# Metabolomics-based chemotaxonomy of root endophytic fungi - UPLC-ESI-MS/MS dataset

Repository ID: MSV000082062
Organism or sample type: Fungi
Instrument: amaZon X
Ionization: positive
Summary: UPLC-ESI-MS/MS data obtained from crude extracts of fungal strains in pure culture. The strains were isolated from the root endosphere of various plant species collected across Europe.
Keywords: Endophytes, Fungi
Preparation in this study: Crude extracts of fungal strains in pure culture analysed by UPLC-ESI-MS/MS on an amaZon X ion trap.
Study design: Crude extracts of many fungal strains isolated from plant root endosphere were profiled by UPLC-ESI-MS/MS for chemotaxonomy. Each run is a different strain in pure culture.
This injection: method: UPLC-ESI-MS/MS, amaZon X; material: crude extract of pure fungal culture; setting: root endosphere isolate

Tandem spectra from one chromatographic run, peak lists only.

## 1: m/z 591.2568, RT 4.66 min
	255.0193; 14
	281.0424; 11
	293.0734; 12
	295.1526; 80
	296.0982; 65
	317.1071; 15
	319.1269; 15
	327.0938; 13
	329.0884; 16
	358.0537; 11
	359.0998; 12
	390.1251; 11
	526.0787; 11
	527.1123; 23
	529.1119; 13
	532.2166; 14
	533.1299; 10
	541.1927; 11
	542.1183; 12
	544.1130; 39
	545.2445; 13
	553.2236; 11
	554.0916; 14
	555.1270; 21
	556.0552; 14
	559.1685; 11
	560.0646; 25
	561.2692; 11
	563.0629; 15
	571.1996; 20
	572.1006; 100
	573.1353; 65
	573.9912; 46
	574.2523; 20
	575.0500; 20
	575.3804; 10

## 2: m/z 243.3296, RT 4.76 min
	129.0719; 4
	130.9856; 5
	172.0496; 100
	172.1978; 13
	173.0752; 14
	174.0448; 17
	179.0236; 5
	183.0059; 8
	190.1095; 3
	198.0848; 3
	199.1152; 3
	200.0246; 72
	201.0038; 27
	216.0087; 86
	217.1686; 12
	218.0295; 33
	219.1152; 6
	222.9243; 5
	224.0819; 8

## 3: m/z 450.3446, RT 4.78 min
	168.1271; 8
	178.0973; 6
	191.1012; 6
	193.0807; 5
	196.0159; 19
	205.0916; 8
	208.0412; 5
	210.0694; 6
	214.1058; 6
	233.1175; 5
	235.0757; 5
	238.0103; 13
	348.1218; 8
	349.0396; 5
	350.0709; 17
	352.1348; 10
	353.1943; 8
	354.1003; 14
	360.0797; 7
	366.0895; 24
	368.0907; 23
	378.0629; 28
	378.9921; 5
	384.0781; 7
	386.1607; 11
	396.0844; 67
	397.1037; 19
	404.1707; 6
	413.0840; 6
	414.0959; 58
	415.0903; 19
	430.1965; 5
	431.1126; 16
	432.1067; 100
	433.0992; 30
	434.1435; 7

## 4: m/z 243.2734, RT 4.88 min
	119.1153; 6
	146.1476; 10
	158.1782; 4
	164.1156; 10
	168.1153; 69
	169.1197; 9
	170.0132; 8
	172.1464; 18
	173.0479; 8
	180.9904; 6
	183.0801; 5
	184.1777; 4
	185.0251; 4
	186.0536; 100
	186.9082; 9
	188.0287; 20
	193.0531; 5
	197.0838; 8
	198.9280; 4
	200.0473; 17
	201.0428; 25
	203.1778; 7
	206.2093; 6
	208.0531; 7
	215.0908; 10
	215.2760; 7
	216.0116; 35
	217.1467; 4
	223.8948; 14
	224.1103; 11
	225.1127; 14
	226.0758; 8
	227.0665; 13
	228.8654; 6

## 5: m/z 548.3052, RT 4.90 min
	197.9905; 12
	274.0426; 6
	275.0008; 3
	276.1196; 9
	292.0702; 15
	293.0390; 11
	294.0327; 4
	310.0261; 30
	328.0671; 7
	329.0631; 7
	357.2796; 3
	401.0560; 3
	406.0975; 8
	417.1230; 4
	435.1761; 3
	506.1965; 5
	512.1974; 11
	513.2739; 4
	529.2278; 15
	529.6060; 3
	530.1858; 100
	531.1764; 34
	532.0967; 5
	532.2706; 4

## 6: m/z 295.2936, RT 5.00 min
	112.1453; 16
	138.1469; 12
	145.0533; 9
	152.1150; 10
	182.9625; 9
	187.0941; 19
	201.0844; 10
	210.0845; 9
	215.0210; 9
	218.0844; 23
	231.1700; 22
	231.9906; 8
	233.0211; 13
	234.1415; 11
	237.0853; 10
	243.0265; 12
	245.1308; 19
	247.1095; 100
	248.0953; 19
	249.0739; 9
	251.1350; 22
	253.0265; 15
	258.1703; 12
	259.1090; 24
	260.0632; 17
	261.1343; 14
	262.1106; 11
	268.1121; 29
	268.8448; 8
	272.9907; 8
	275.0562; 37
	276.1101; 22
	277.1320; 97
	278.1014; 18
	287.0844; 12
	290.1470; 13

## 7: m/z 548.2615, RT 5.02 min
	264.0742; 8
	292.0822; 12
	293.1077; 8
	295.1256; 51
	296.1474; 11
	367.0916; 9
	392.1924; 8
	420.2115; 8
	449.1747; 10
	476.2093; 13
	485.0825; 14
	486.0653; 22
	488.1523; 13
	499.2130; 19
	500.1800; 26
	501.1301; 50
	502.0948; 26
	503.1411; 22
	503.9278; 11
	505.0244; 13
	510.2762; 9
	511.1206; 17
	512.1310; 28
	513.0364; 24
	514.0203; 20
	516.1816; 11
	517.1017; 11
	518.1502; 11
	528.2423; 15
	529.1267; 73
	529.4502; 9
	530.1971; 92
	531.1376; 100
	532.0569; 25
	532.2073; 11
	537.9065; 9

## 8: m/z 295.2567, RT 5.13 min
	108.9381; 14
	123.0665; 13
	137.1733; 16
	161.1730; 11
	181.1246; 12
	196.0533; 10
	198.1466; 17
	202.8968; 12
	215.1566; 28
	216.1461; 13
	223.8654; 13
	234.9829; 18
	235.2740; 10
	241.1589; 11
	243.2207; 10
	245.0835; 20
	247.0996; 19
	248.0808; 9
	248.9628; 10
	249.1428; 17
	250.1194; 11
	250.9941; 28
	252.9113; 13
	253.9048; 12
	258.0530; 15
	261.9167; 35
	262.3302; 13
	265.8990; 13
	266.1112; 22
	268.0089; 16
	272.0552; 11
	275.1108; 22
	276.1655; 46
	277.1167; 100
	278.1370; 24
	280.9904; 12

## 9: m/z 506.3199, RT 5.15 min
	249.1081; 8
	291.1304; 7
	295.0278; 5
	339.1411; 5
	346.2151; 5
	372.1229; 18
	374.0830; 14
	377.0674; 8
	391.1168; 5
	418.1259; 12
	419.1010; 18
	420.1104; 5
	441.0351; 5
	444.1228; 8
	445.1765; 8
	447.1841; 5
	457.0950; 9
	458.1232; 15
	459.0704; 8
	460.1024; 7
	462.1060; 11
	463.1574; 8
	469.0946; 20
	470.1726; 12
	471.2487; 11
	472.2265; 7
	474.0373; 9
	476.0816; 17
	477.1786; 10
	486.1485; 12
	486.6661; 6
	487.1029; 100
	488.1086; 86
	489.1264; 61
	490.1183; 20
	495.5995; 6

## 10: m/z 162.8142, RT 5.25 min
	107.1114; 32
	113.0545; 4
	119.0995; 100
	120.0417; 8
	121.1596; 25
	135.1674; 7

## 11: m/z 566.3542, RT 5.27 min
	274.0400; 8
	275.0479; 9
	276.0393; 9
	292.0888; 10
	293.0800; 4
	294.0078; 5
	310.0186; 8
	429.1966; 4
	453.1731; 4
	461.5233; 5
	494.3299; 3
	511.4583; 5
	511.8109; 8
	512.1110; 19
	513.1328; 26
	514.2913; 5
	518.0532; 3
	529.3464; 10
	529.6454; 14
	530.1652; 86
	530.5145; 4
	531.2415; 38
	540.0026; 3
	540.2195; 5
	547.2509; 11
	547.5884; 4
	547.8730; 31
	548.1310; 100
	548.4063; 18
	548.8162; 20
	549.1421; 22
	549.4600; 4
	550.1893; 13

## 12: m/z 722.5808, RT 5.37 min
	396.2646; 6
	397.2968; 6
	399.2625; 4
	414.3434; 47
	415.3262; 26
	435.0274; 3
	439.0854; 4
	464.0163; 5
	487.0203; 3
	576.3309; 100
	577.3092; 76
	578.2664; 21
	626.9356; 5
	658.2381; 4
	686.8198; 5
	703.0837; 8
	704.3791; 12
	705.0421; 3
	705.3087; 8
	720.4022; 29

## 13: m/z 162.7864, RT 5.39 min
	105.0619; 21
	119.1003; 100
	120.0175; 8
	133.1158; 8
	145.0221; 6

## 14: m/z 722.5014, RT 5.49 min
	358.1670; 25
	367.1941; 6
	378.2826; 27
	379.3606; 6
	382.1781; 5
	386.1382; 25
	396.2684; 23
	397.2616; 14
	404.0136; 6
	414.2968; 30
	415.3188; 18
	416.3343; 7
	453.1096; 8
	464.0758; 15
	464.9944; 54
	465.1232; 8
	466.0740; 29
	467.0666; 11
	558.3892; 7
	575.1667; 6
	576.2903; 63
	577.3074; 54
	578.3527; 13
	621.9073; 6
	659.8875; 8
	660.1959; 12
	676.1345; 5
	685.0693; 5
	689.3035; 6
	701.9414; 5
	703.0913; 10
	703.7507; 5
	704.3713; 100
	705.4011; 45
	706.2818; 12
	720.4442; 25

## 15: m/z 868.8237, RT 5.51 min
	378.3548; 11
	380.3159; 12
	386.1479; 4
	412.2969; 6
	414.2562; 15
	415.2242; 4
	416.2731; 12
	454.0558; 4
	471.1744; 3
	610.9452; 4
	611.2662; 3
	613.1299; 9
	707.3934; 4
	722.3727; 16
	723.3423; 33
	724.3795; 81
	801.3658; 3
	804.1548; 6
	804.4233; 6
	805.2405; 6
	805.4668; 3
	806.1215; 4
	820.1590; 3
	829.0873; 4
	841.4864; 4
	848.3861; 4
	849.0168; 4
	849.4095; 4
	850.4774; 49
	851.1400; 7
	851.4807; 19
	852.3092; 7
	852.4977; 6
	866.4728; 100

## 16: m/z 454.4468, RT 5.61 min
	228.0455; 5
	244.9868; 4
	271.0260; 8
	280.1123; 5
	285.1501; 10
	309.0030; 4
	314.0316; 16
	315.1257; 5
	317.1336; 6
	327.1873; 5
	367.0470; 5
	368.1324; 5
	370.0852; 9
	375.1921; 5
	381.1649; 44
	382.1543; 10
	393.1500; 16
	394.1550; 13
	396.2228; 8
	405.1637; 5
	408.1075; 7
	410.0667; 8
	411.1408; 31
	412.0873; 9
	413.0198; 5
	418.1622; 7
	419.2831; 10
	422.0630; 7
	424.0839; 11
	426.1862; 9
	427.2381; 9
	435.2160; 9
	436.0780; 100
	437.1500; 17
	438.1104; 28
	447.2137; 4

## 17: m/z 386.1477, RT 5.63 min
	211.0325; 6
	217.0783; 9
	221.0716; 5
	239.0437; 11
	240.9500; 4
	249.0415; 10
	250.1204; 6
	267.0513; 11
	296.1241; 5
	306.1374; 6
	307.0792; 5
	320.1172; 4
	322.2035; 5
	324.0821; 16
	325.0920; 12
	338.1309; 15
	339.0455; 9
	340.1236; 10
	341.0680; 10
	342.0662; 26
	343.1337; 9
	348.1696; 12
	349.0913; 7
	350.2672; 14
	352.1198; 16
	353.0812; 11
	354.1334; 4
	355.0797; 6
	356.0957; 9
	358.0503; 5
	366.1597; 100
	367.0916; 32
	367.2929; 12
	368.1319; 64
	369.0655; 12
	384.0482; 15

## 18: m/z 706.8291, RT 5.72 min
	367.2094; 5
	397.7727; 3
	398.2971; 41
	399.3063; 18
	400.2743; 5
	560.3148; 100
	561.2935; 72
	562.3220; 21

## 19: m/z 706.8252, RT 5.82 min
	368.3004; 3
	380.3270; 7
	381.3393; 5
	398.3296; 34
	399.3495; 20
	560.3684; 100
	561.3630; 78
	562.3118; 10
	704.3526; 3

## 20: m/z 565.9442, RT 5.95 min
	221.0836; 13
	234.0227; 8
	243.1029; 11
	265.0771; 17
	271.9796; 8
	274.1015; 8
	291.9564; 9
	294.0757; 24
	295.0413; 7
	298.0915; 9
	310.1476; 25
	313.0550; 9
	383.1254; 8
	402.2044; 7
	403.1640; 11
	410.0548; 7
	422.1787; 15
	460.2094; 8
	468.0850; 7
	488.0108; 23
	489.1874; 13
	490.0895; 14
	506.1648; 13
	508.1134; 10
	512.1096; 8
	518.9722; 8
	519.9454; 8
	528.2041; 20
	529.2125; 10
	530.1447; 19
	531.0743; 10
	546.1593; 69
	547.1625; 77
	548.1648; 100
	549.1202; 43
	550.2051; 13

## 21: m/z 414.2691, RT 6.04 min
	251.1763; 3
	253.1317; 4
	267.0698; 4
	269.1333; 3
	281.1477; 4
	297.1256; 5
	310.1353; 3
	334.1807; 3
	336.1588; 6
	350.1857; 3
	352.1321; 12
	353.1364; 6
	354.0960; 10
	362.1587; 4
	364.1352; 32
	365.1255; 10
	366.0958; 9
	367.1020; 18
	368.1286; 3
	369.1081; 5
	378.2440; 6
	380.0560; 9
	380.2127; 4
	381.1801; 9
	382.1316; 41
	383.1023; 10
	384.2083; 11
	386.2199; 6
	394.1452; 25
	394.3366; 3
	395.1649; 13
	396.1469; 77
	397.1378; 29
	398.1526; 5
	410.2185; 5
	412.2825; 100

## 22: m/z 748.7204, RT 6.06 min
	368.1279; 6
	380.2721; 5
	381.3268; 6
	382.3482; 7
	398.3284; 56
	399.3304; 33
	424.1237; 29
	426.3044; 24
	427.3377; 7
	428.2079; 5
	440.2131; 6
	441.1254; 7
	527.3713; 5
	543.3057; 5
	560.3424; 100
	561.3297; 66
	562.3409; 15
	586.1866; 6
	588.2644; 72
	588.7320; 6
	589.3438; 76
	590.3033; 14
	602.3403; 27
	603.3217; 31
	604.2804; 8
	618.2401; 4
	670.3032; 5
	688.4026; 76
	689.4351; 70
	690.3798; 19
	728.9630; 5
	729.2820; 6
	729.5922; 8
	730.1968; 9
	731.2353; 6
	746.4901; 4

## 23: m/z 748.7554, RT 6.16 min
	384.0442; 22
	386.1155; 100
	398.3074; 59
	400.3089; 15
	423.9992; 17
	426.3281; 21
	432.2449; 29
	470.1880; 40
	481.1141; 18
	493.0056; 18
	494.0479; 21
	545.1794; 20
	560.3390; 91
	561.3065; 42
	562.1905; 16
	588.2466; 86
	589.3457; 61
	590.3378; 25
	603.4680; 19
	683.0850; 16
	685.1025; 18
	685.9739; 16
	686.2208; 20
	688.1802; 42
	688.4770; 47
	689.2009; 30
	710.8421; 19
	711.2186; 56
	712.1804; 42
	713.1861; 25
	729.1828; 86
	729.9654; 29
	730.2352; 40
	731.3082; 83
	732.3365; 30
	746.4279; 19

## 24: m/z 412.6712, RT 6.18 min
	173.1714; 20
	207.0429; 9
	211.0362; 13
	213.0106; 12
	245.2203; 9
	267.9605; 9
	271.0901; 11
	284.1995; 12
	306.0999; 9
	309.1675; 10
	321.1802; 9
	325.1820; 15
	336.0229; 22
	338.0580; 20
	343.0884; 9
	345.9906; 9
	352.0895; 54
	353.1254; 44
	354.1129; 36
	362.1667; 11
	364.0768; 65
	365.2620; 15
	366.1115; 18
	368.1725; 17
	370.1329; 16
	377.1701; 10
	378.0429; 14
	380.0851; 34
	382.1070; 100
	382.6794; 9
	384.0577; 14
	393.1259; 52
	394.1591; 65
	395.1330; 32
	396.1483; 100
	397.2097; 37

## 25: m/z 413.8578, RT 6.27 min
	330.1052; 3
	336.1422; 4
	354.1310; 13
	355.0889; 3
	364.1135; 26
	365.1138; 11
	382.1169; 100
	382.6810; 3
	383.0828; 21
	396.1211; 57
	397.1329; 12
	412.3158; 6

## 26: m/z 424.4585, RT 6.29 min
	173.9710; 7
	203.0151; 23
	230.0204; 9
	233.0182; 8
	234.0827; 16
	236.9942; 8
	238.9490; 8
	255.1634; 13
	267.1220; 9
	274.0622; 31
	279.1954; 7
	281.0565; 9
	283.1315; 8
	295.0551; 15
	297.1307; 8
	300.1999; 16
	309.1426; 12
	313.1480; 10
	322.0695; 8
	323.0517; 22
	351.1160; 16
	362.0881; 13
	363.0908; 24
	376.1346; 19
	378.0795; 20
	379.1414; 28
	380.1476; 94
	381.1564; 72
	382.1028; 9
	389.2314; 8
	405.2392; 39
	406.1271; 100
	407.1040; 97
	408.2158; 34
	409.0478; 9
	421.9284; 8

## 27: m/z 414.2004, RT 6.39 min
	197.0550; 3
	205.0524; 8
	231.0864; 5
	274.0930; 4
	313.0540; 3
	330.1646; 6
	336.1074; 10
	337.1972; 6
	338.1532; 3
	352.0596; 7
	353.2022; 6
	354.1210; 16
	355.1393; 8
	363.1714; 5
	364.1122; 34
	365.0952; 14
	366.0705; 8
	367.1164; 3
	376.1525; 4
	378.1414; 8
	379.0108; 4
	379.8816; 4
	380.1131; 7
	381.0883; 4
	382.0845; 100
	382.6826; 4
	383.0973; 28
	384.0701; 6
	394.1454; 11
	395.1440; 12
	396.1382; 92
	397.1418; 27
	398.1163; 8
	400.0526; 4
	412.2888; 16

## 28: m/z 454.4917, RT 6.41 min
	218.0353; 4
	253.1545; 3
	287.1313; 4
	307.0246; 3
	309.1894; 4
	311.1402; 5
	315.0712; 7
	325.1612; 7
	349.0750; 5
	352.0266; 6
	365.1230; 4
	376.0702; 8
	381.1367; 16
	382.1434; 6
	392.1247; 6
	393.1194; 8
	396.1706; 9
	404.1142; 17
	405.1552; 5
	406.1215; 4
	407.1207; 4
	408.1081; 7
	409.1812; 6
	410.1253; 6
	411.2859; 8
	418.1355; 8
	419.0942; 8
	420.2313; 4
	424.1033; 10
	426.1537; 36
	427.2306; 6
	434.1259; 4
	435.2231; 14
	436.1039; 100
	437.1152; 39
	438.1457; 18

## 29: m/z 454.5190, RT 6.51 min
	281.0901; 5
	309.1440; 3
	310.0782; 5
	325.1160; 4
	352.1408; 3
	381.1310; 17
	382.2219; 6
	393.0771; 7
	406.1710; 5
	411.1548; 6
	435.2672; 7
	436.1375; 100
	437.1215; 30
	438.0623; 8

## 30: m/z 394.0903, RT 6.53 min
	128.1371; 17
	133.0750; 19
	150.0888; 22
	152.1375; 28
	164.1555; 26
	166.1277; 28
	197.1117; 16
	204.0618; 21
	236.9309; 16
	237.1832; 15
	241.1313; 16
	255.0688; 40
	267.1465; 15
	297.0143; 17
	305.1451; 20
	308.2161; 20
	321.3358; 19
	322.1155; 19
	334.1328; 21
	347.1477; 18
	348.1141; 50
	349.0759; 17
	350.1899; 28
	352.2572; 15
	362.0634; 22
	364.0461; 23
	365.1693; 21
	374.1895; 100
	375.1572; 50
	376.1539; 38
	377.1907; 50
	379.2042; 32
	381.2823; 24
	384.2075; 36
	384.8618; 14
	392.1878; 15

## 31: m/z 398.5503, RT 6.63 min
	115.0657; 12
	126.1573; 32
	129.0736; 12
	131.0886; 12
	133.0852; 23
	142.0827; 12
	143.1484; 16
	145.1186; 41
	147.1454; 12
	157.1442; 100
	158.0468; 20
	159.0936; 36
	171.0695; 36
	175.0659; 13
	178.0847; 10
	194.9905; 14
	197.0616; 20
	211.1160; 25
	224.1169; 10
	253.1556; 76
	254.1425; 16
	271.2339; 19
	272.9907; 12
	327.2679; 82
	328.1698; 29
	329.2464; 10
	353.0836; 10
	379.1174; 16
	380.2020; 43
	382.2173; 31
	382.3585; 17
	383.2023; 44
	383.3838; 17
	384.2404; 21
	394.4280; 11
	396.3773; 14

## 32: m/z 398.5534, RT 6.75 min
	126.0942; 30
	133.0807; 37
	145.0941; 36
	157.1548; 67
	159.1137; 26
	175.0513; 34
	178.2096; 19
	183.1620; 46
	197.1156; 62
	211.0907; 49
	231.1122; 42
	253.1080; 80
	253.2900; 43
	254.0922; 26
	255.1741; 23
	326.2988; 22
	327.1521; 69
	327.3358; 59
	328.2907; 26
	336.1697; 55
	337.0927; 41
	348.2232; 22
	353.0082; 21
	361.2726; 23
	363.0681; 29
	364.1494; 63
	365.0769; 71
	366.1125; 52
	367.0825; 34
	379.0935; 49
	380.2401; 100
	381.0609; 33
	382.2110; 48
	383.2440; 72
	388.6950; 24
	396.3047; 37

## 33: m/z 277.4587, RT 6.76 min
	125.0530; 4
	147.0278; 6
	155.1980; 4
	167.0508; 6
	174.1185; 4
	175.1219; 4
	199.1465; 7
	201.0132; 5
	211.1068; 6
	215.1200; 7
	219.1423; 3
	229.1138; 6
	231.1227; 25
	231.2723; 4
	232.0908; 11
	233.1775; 7
	241.1141; 3
	242.1581; 5
	244.9845; 15
	245.1924; 4
	247.0297; 20
	249.0843; 3
	258.1237; 11
	259.0941; 100
	260.1350; 15
	261.1133; 6
	263.9281; 5
	264.9911; 9

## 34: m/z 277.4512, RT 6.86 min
	123.0217; 12
	125.1156; 9
	135.1023; 13
	145.1386; 15
	151.1049; 16
	153.1191; 35
	155.0412; 12
	173.0531; 9
	189.8655; 10
	191.0532; 17
	198.0554; 9
	198.9907; 15
	201.1469; 12
	202.0623; 9
	216.1880; 32
	217.0218; 24
	218.9499; 24
	221.0208; 9
	227.2089; 14
	229.1157; 14
	230.1462; 33
	231.0669; 10
	235.2259; 13
	244.1362; 8
	245.0047; 28
	248.0399; 11
	249.1154; 11
	258.1381; 45
	259.2225; 100
	260.1709; 25
	261.1146; 11
	267.0214; 8

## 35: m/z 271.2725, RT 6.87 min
	127.1154; 8
	131.0788; 12
	152.9281; 11
	159.1468; 24
	160.9906; 11
	169.0217; 6
	173.0220; 7
	185.0528; 7
	197.0731; 7
	201.1155; 12
	205.1462; 8
	207.2070; 6
	209.1036; 36
	211.1146; 100
	212.0971; 10
	213.0396; 13
	215.1781; 9
	218.2400; 6
	224.1154; 11
	225.2088; 9
	226.0840; 6
	228.1632; 19
	229.0839; 6
	233.1365; 10
	237.1702; 16
	237.9996; 7
	239.1378; 84
	241.0575; 21
	250.8505; 21
	251.0283; 19
	251.1601; 13
	252.1801; 14
	253.0972; 8
	254.1319; 7
	255.1624; 14
	269.0531; 7

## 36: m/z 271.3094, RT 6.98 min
	183.0989; 4
	185.1726; 12
	186.2348; 6
	211.0685; 6
	212.1738; 4
	213.0754; 6
	225.1264; 3
	237.1479; 10
	242.0669; 6
	252.1984; 4
	253.0840; 100
	254.0518; 9
	255.0710; 16

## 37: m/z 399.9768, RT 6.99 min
	161.1518; 15
	171.1257; 5
	185.1010; 8
	216.0842; 4
	246.1772; 6
	250.1880; 4
	251.1197; 4
	253.0509; 3
	253.2576; 5
	255.2014; 8
	320.1199; 5
	328.2089; 4
	334.1190; 5
	336.0008; 3
	337.1304; 5
	339.1005; 5
	347.2623; 3
	348.0737; 6
	348.9966; 4
	352.0226; 10
	353.9016; 5
	354.1033; 6
	364.1224; 10
	365.1757; 4
	366.0933; 13
	368.1518; 14
	372.0380; 11
	380.0646; 22
	380.2830; 7
	381.1685; 14
	382.1543; 40
	383.1858; 23
	389.1795; 4
	390.4078; 4
	398.3131; 100

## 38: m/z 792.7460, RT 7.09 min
	437.2881; 11
	438.3295; 4
	463.2155; 5
	534.2386; 7
	647.2783; 10
	648.3231; 3
	744.3936; 3
	756.3791; 9
	757.4053; 5
	762.4326; 8
	763.4557; 4
	774.4064; 100
	775.3705; 43
	776.4156; 10

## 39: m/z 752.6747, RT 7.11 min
	320.0836; 9
	338.0952; 4
	433.1838; 10
	451.1653; 5
	522.2252; 44
	523.2360; 11
	634.7066; 4
	635.2103; 58
	635.9672; 6
	636.2350; 19
	734.3796; 100
	735.3651; 40

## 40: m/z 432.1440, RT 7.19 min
	331.1632; 3
	337.2110; 4
	346.0638; 5
	348.1306; 8
	349.1756; 4
	354.1430; 11
	355.2151; 3
	358.1720; 17
	359.1944; 3
	364.0925; 9
	365.0836; 4
	368.1589; 4
	371.1547; 5
	371.9040; 3
	372.1326; 12
	378.1700; 7
	379.1253; 6
	382.1604; 13
	383.1584; 6
	386.1551; 22
	387.1679; 10
	395.2639; 7
	396.1309; 68
	397.1411; 18
	398.0829; 5
	400.1102; 41
	401.1190; 9
	412.0904; 13
	413.2014; 14
	414.1399; 100
	415.1023; 25
	416.2030; 7
	418.1488; 12
	419.1183; 13
